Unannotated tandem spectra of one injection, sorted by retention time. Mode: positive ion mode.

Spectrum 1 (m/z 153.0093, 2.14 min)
[
70.9576(5)
73.0147(5)
78.9974(36)
79.0194(29)
90.9807(11)
97.0073(100)
101.0149(20)
104.9945(15)
108.9856(10)
109.0105(12)
110.0174(10)
114.0048(15)
118.9880(4)
120.9512(8)
122.9678(14)
123.0100(21)
132.0121(10)
136.9288(6)
139.0008(16)
140.9797(16)
141.0153(12)
141.9806(15)
]

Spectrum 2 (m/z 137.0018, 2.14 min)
[
74.0071(6)
77.9876(35)
86.0039(34)
86.9927(100)
87.9301(4)
87.9927(14)
94.9743(5)
95.0083(88)
95.9996(77)
97.9993(4)
99.0085(4)
102.9542(6)
104.0140(47)
104.9940(4)
108.0114(6)
108.9921(4)
109.9853(5)
116.0034(4)
118.9481(5)
]

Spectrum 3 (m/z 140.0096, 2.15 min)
[
78.9574(7)
78.9954(20)
79.0198(9)
80.9931(14)
95.9024(9)
97.0060(100)
98.9741(5)
99.0044(52)
106.9718(16)
107.9538(10)
108.9875(17)
109.9632(4)
110.9845(5)
117.0114(9)
118.0066(9)
118.9954(24)
120.9921(7)
124.9666(39)
124.9993(9)
]

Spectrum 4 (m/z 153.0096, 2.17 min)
[
70.0643(6)
78.9962(54)
92.0106(8)
97.0086(100)
98.9492(4)
101.0153(16)
104.9607(9)
104.9930(13)
106.9727(12)
108.9896(13)
109.0117(12)
110.0187(10)
115.0141(9)
118.0160(5)
122.9699(15)
125.0201(4)
127.0018(8)
136.9601(5)
140.9830(29)
141.0175(17)
141.9830(4)
142.9977(7)
]

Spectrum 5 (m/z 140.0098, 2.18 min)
[
74.9928(12)
78.9954(31)
80.9915(15)
93.9788(7)
96.9707(7)
97.0079(100)
97.9913(7)
99.0022(27)
101.9932(11)
104.9607(4)
108.9685(10)
108.9885(4)
120.9900(5)
122.9675(5)
124.9662(25)
125.0029(22)
125.9717(5)
126.9773(9)
128.9407(4)
]

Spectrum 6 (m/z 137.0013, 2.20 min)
[
74.0129(5)
76.9965(5)
77.9886(37)
79.9793(3)
86.0039(33)
86.9926(67)
87.9980(15)
95.0096(100)
95.9990(60)
97.0020(4)
99.0055(7)
100.0031(3)
102.9521(12)
104.0137(19)
105.0030(8)
106.0108(3)
116.0059(14)
126.0130(4)
]

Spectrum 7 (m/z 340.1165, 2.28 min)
[
137.9706(6)
161.0026(7)
225.0575(7)
236.0765(7)
237.0532(6)
237.0760(6)
241.0743(6)
252.0718(6)
253.0491(11)
254.0795(15)
268.0722(15)
279.1001(6)
282.0739(14)
283.0814(6)
295.0861(6)
296.0685(21)
297.1047(14)
308.0990(7)
310.0718(8)
325.0918(73)
326.1011(11)
340.1198(100)
]

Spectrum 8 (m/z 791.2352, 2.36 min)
[
121.0646(9)
125.0596(5)
149.0602(39)
151.0392(10)
161.0600(6)
205.0505(4)
219.0656(9)
247.0613(6)
255.1015(7)
258.0884(4)
265.0705(6)
271.0969(4)
272.1043(7)
273.1127(100)
274.1163(15)
297.1145(7)
325.1085(74)
326.1111(13)
353.1036(54)
354.1079(10)
371.1132(16)
389.1266(12)
]

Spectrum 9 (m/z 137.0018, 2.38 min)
[
72.9889(5)
73.9924(4)
74.0101(6)
76.9987(5)
77.9861(39)
85.9556(6)
86.0023(37)
86.9914(100)
87.9282(3)
87.9972(5)
95.0092(79)
95.9978(50)
97.0027(9)
97.9542(3)
104.0136(60)
107.0013(5)
116.0070(21)
]

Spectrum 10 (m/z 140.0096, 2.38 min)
[
78.9791(24)
78.9960(47)
79.0211(20)
87.9999(26)
88.9932(12)
91.0668(27)
97.0067(100)
99.0003(37)
106.9552(23)
108.9741(17)
117.0131(44)
122.9490(18)
122.9839(25)
124.9543(22)
124.9717(28)
125.0015(20)
125.9594(25)
127.9907(13)
131.9920(20)
]

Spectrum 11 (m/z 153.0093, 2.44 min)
[
74.9286(13)
78.9968(12)
79.0221(14)
90.9810(22)
92.0106(24)
92.9505(20)
95.0058(13)
97.0066(100)
101.0138(26)
104.9965(22)
108.9587(12)
108.9915(19)
109.0109(20)
110.0210(46)
118.0165(21)
123.0096(43)
127.0016(15)
132.0122(12)
140.9783(69)
141.0137(60)
141.9880(17)
142.9967(18)
]

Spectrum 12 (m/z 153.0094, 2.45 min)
[
74.9296(5)
78.9960(36)
90.9791(12)
92.0079(7)
94.9721(9)
97.0080(100)
101.0132(38)
104.9957(28)
105.9879(5)
107.0115(7)
108.9910(15)
109.0113(8)
110.0194(28)
115.0103(4)
118.0129(9)
126.9992(12)
138.9987(17)
140.9417(11)
140.9788(13)
141.0196(53)
141.9844(13)
142.9932(5)
]

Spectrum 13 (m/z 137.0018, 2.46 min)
[
72.9382(3)
76.9950(4)
77.9862(17)
86.0042(35)
86.9926(84)
87.9291(6)
87.9982(4)
92.0456(4)
94.9869(4)
95.0104(100)
95.9985(59)
96.9980(6)
97.9947(5)
102.9883(3)
104.0140(71)
116.0047(3)
118.0015(3)
120.9676(4)
]

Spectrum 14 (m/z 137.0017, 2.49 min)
[
76.9988(12)
77.9855(20)
79.9815(4)
86.0031(29)
86.9921(62)
87.9276(5)
87.9964(5)
95.0091(100)
95.9982(79)
96.9991(10)
99.0054(9)
102.9524(4)
103.9969(3)
104.0145(23)
116.0073(16)
125.0124(6)
]

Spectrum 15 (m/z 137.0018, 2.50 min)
[
74.0109(9)
77.9870(38)
78.9771(7)
86.0035(38)
86.9922(99)
87.9286(6)
87.9948(11)
95.0088(100)
95.9987(95)
97.0064(7)
98.9861(4)
100.0014(6)
104.0150(75)
107.0038(6)
107.9939(4)
108.0133(4)
115.9785(5)
116.0050(6)
116.9845(5)
118.9489(5)
120.0018(4)
125.0108(9)
]

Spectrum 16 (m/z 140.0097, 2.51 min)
[
78.9952(6)
79.0219(18)
92.9922(10)
94.9671(21)
96.9847(16)
97.0061(97)
97.9994(11)
99.0003(100)
99.9913(14)
101.9960(28)
106.9544(13)
108.9909(12)
109.9816(8)
110.0084(26)
115.0186(16)
117.0092(11)
124.9691(32)
125.0014(29)
125.9723(10)
125.9872(17)
127.9627(8)
]

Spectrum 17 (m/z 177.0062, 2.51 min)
[
76.9979(8)
77.9957(6)
78.9946(4)
86.0028(23)
87.0006(16)
87.9982(12)
95.0089(100)
96.0058(35)
97.0030(13)
104.0145(34)
105.0130(10)
106.0127(4)
107.9937(5)
108.9950(5)
109.9906(4)
116.0069(31)
117.0039(20)
125.0104(12)
126.0070(7)
127.0091(4)
146.0085(5)
147.0039(8)
]

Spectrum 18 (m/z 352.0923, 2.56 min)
[
91.0531(13)
98.9758(18)
103.0550(8)
116.9858(21)
119.0483(13)
119.0829(9)
133.0663(14)
134.0666(16)
134.9959(18)
145.0656(14)
147.0440(39)
147.0786(21)
159.0113(13)
165.0920(100)
176.9891(26)
195.0003(32)
221.0144(14)
239.0227(28)
257.0338(66)
281.0342(49)
282.0343(11)
299.0455(27)
]

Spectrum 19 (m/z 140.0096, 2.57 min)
[
78.9955(54)
79.0203(12)
80.9923(42)
86.9916(15)
88.9891(14)
90.9846(13)
92.9923(23)
97.0060(100)
99.0036(86)
101.9894(13)
106.0121(15)
106.9499(6)
107.9607(10)
110.0099(17)
115.0168(9)
124.9637(49)
125.9736(41)
]

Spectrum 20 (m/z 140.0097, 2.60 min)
[
78.9581(11)
78.9956(40)
80.9925(21)
88.9901(16)
89.9982(9)
91.9241(8)
94.9722(13)
97.0082(98)
98.9678(11)
99.0031(100)
102.0146(9)
106.9508(8)
109.0075(15)
109.9794(6)
115.0199(9)
118.9976(12)
119.0159(9)
122.9479(16)
122.9854(6)
123.9979(14)
124.9679(15)
127.9581(10)
]

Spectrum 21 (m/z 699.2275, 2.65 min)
[
137.0603(19)
201.0546(24)
233.0622(7)
237.0916(5)
265.0858(21)
277.0853(7)
292.0731(5)
293.0810(21)
294.0846(6)
297.1129(7)
305.0813(17)
307.0965(27)
325.1081(100)
326.1107(19)
337.1075(32)
349.1053(6)
355.1186(11)
433.1325(6)
451.1420(6)
469.1514(11)
487.1617(24)
517.1678(6)
]

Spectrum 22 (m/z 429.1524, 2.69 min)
[
79.0233(4)
81.0325(3)
101.0243(5)
118.0858(4)
137.0568(3)
157.0970(4)
193.0771(5)
194.9996(4)
219.0386(3)
219.1454(6)
231.0632(3)
248.1427(3)
257.0952(3)
267.0596(3)
324.1052(4)
324.2165(3)
327.1506(3)
357.1458(4)
357.2404(4)
369.2115(6)
395.2609(4)
429.1525(100)
]

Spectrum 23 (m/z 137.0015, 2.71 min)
[
71.0062(6)
76.9971(12)
77.9889(31)
86.0029(7)
86.9919(82)
87.0292(3)
87.9299(4)
87.9953(6)
94.0473(5)
95.0089(100)
95.9984(66)
96.8771(4)
97.0020(4)
102.0043(4)
102.9562(3)
104.0139(58)
108.1447(3)
116.0059(35)
117.9969(4)
120.9627(3)
125.0128(7)
]

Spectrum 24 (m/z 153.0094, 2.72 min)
[
75.0642(8)
78.9966(24)
90.9399(5)
94.9764(5)
97.0078(100)
101.0151(12)
108.9870(19)
109.0135(11)
110.0206(6)
115.9174(4)
116.9999(5)
118.0176(6)
123.0064(17)
124.9882(4)
126.9284(5)
132.0125(12)
139.0020(5)
141.0192(7)
]

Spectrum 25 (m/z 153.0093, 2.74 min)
[
74.9311(8)
78.9987(92)
88.9807(15)
88.9936(45)
90.9064(10)
90.9775(10)
97.0073(100)
101.0862(18)
104.9951(18)
107.9316(10)
107.9831(7)
108.9884(8)
110.0196(35)
113.9943(11)
120.0218(5)
123.0088(9)
138.9950(5)
141.0196(8)
141.9854(10)
148.9527(11)
]

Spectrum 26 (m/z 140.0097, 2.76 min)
[
78.9968(25)
79.9826(9)
80.9897(9)
90.9840(13)
94.9799(9)
95.1184(4)
97.0069(100)
99.0033(41)
101.9925(5)
102.9987(9)
104.0129(7)
107.9444(6)
110.9840(9)
115.0516(8)
116.0085(8)
124.9597(14)
124.9999(20)
125.9719(7)
]

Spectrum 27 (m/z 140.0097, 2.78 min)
[
76.9631(15)
78.9987(19)
88.9947(23)
97.0084(100)
99.0038(71)
101.9910(16)
104.9500(8)
108.9682(6)
110.0092(37)
117.0139(78)
118.9924(8)
124.9664(54)
124.9986(8)
126.9819(15)
127.9577(11)
]

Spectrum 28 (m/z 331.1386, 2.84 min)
[
88.9926(13)
93.0324(13)
95.0118(20)
97.0322(17)
97.0656(69)
105.0318(16)
111.0788(13)
121.0290(97)
122.0350(18)
127.0394(48)
140.0447(15)
153.0548(100)
163.0747(15)
181.0505(55)
182.0248(17)
185.0465(15)
191.0626(16)
192.9570(14)
208.0957(17)
218.9455(14)
235.1176(17)
316.9622(15)
]

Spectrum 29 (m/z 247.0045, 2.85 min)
[
90.9050(16)
108.9108(5)
109.9782(8)
118.9128(6)
125.0012(24)
125.9735(7)
140.9961(19)
143.0105(35)
143.9856(40)
145.1118(4)
153.8944(32)
159.0069(100)
160.0130(5)
166.0204(5)
168.9178(39)
168.9935(17)
171.9049(50)
171.9692(5)
186.9281(72)
187.0017(36)
188.9270(4)
189.9110(5)
]

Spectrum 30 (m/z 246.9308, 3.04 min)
[
90.9035(30)
99.0033(6)
108.9147(15)
109.9770(7)
124.9999(23)
126.9287(4)
140.9981(19)
143.0097(19)
143.9836(23)
153.8933(24)
155.8905(6)
159.0073(100)
161.0053(6)
168.9172(32)
168.9913(21)
171.9043(55)
186.9283(59)
186.9737(4)
187.0016(75)
188.9234(5)
189.9173(17)
204.9410(6)
]

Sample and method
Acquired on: Maxis II HD Bruker q-TOF
Preparation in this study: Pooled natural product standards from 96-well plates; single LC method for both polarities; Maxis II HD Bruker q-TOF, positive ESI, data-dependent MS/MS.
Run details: run type: standard
Title: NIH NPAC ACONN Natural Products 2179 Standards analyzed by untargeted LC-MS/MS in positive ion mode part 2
